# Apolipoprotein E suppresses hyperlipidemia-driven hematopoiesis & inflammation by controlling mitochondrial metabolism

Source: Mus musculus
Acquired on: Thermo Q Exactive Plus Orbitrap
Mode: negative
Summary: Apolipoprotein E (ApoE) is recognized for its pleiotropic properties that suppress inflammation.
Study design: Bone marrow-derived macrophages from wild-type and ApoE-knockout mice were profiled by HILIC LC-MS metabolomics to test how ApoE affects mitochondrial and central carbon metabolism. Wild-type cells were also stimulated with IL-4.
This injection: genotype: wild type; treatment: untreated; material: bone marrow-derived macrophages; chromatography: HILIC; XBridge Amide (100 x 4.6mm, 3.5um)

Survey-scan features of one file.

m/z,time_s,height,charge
225.026,174,2.0e5,-
387.098,174,1.9e5,-
678.303,174,1.8e5,-
799.016,174,1.7e5,-
409.312,174,1.2e5,-
96.395,174,8.3e4,-
77.371,174,5.4e4,-
821.539,176,1.4e6,1
225.062,176,1.1e6,-
315.076,176,9.6e5,1
817.509,176,8.1e5,1
845.541,176,7.6e5,1
166.041,176,6.6e5,-
329.192,176,6.1e5,1
531.298,176,6.0e5,1
411.243,176,5.2e5,1
224.028,176,3.0e5,-
299.081,176,2.2e5,-
667.320,176,1.6e5,-
839.496,176,1.5e5,-
218.987,176,1.4e5,-
468.943,176,1.3e5,-
387.113,176,1.0e5,-
795.524,177,9.6e5,1
353.201,177,7.9e5,1
596.336,177,6.6e5,1
249.150,177,5.1e5,-
465.290,177,4.9e5,1
443.248,177,4.5e5,-
793.509,177,4.3e5,1
711.312,177,3.3e5,1
426.969,177,3.2e5,-
612.333,177,3.1e5,-
251.133,177,2.2e5,-
215.039,177,1.8e5,-
628.328,177,1.6e5,-
563.289,177,1.6e5,-
527.327,177,1.4e5,-
315.128,177,1.3e5,-
328.184,177,1.2e5,-
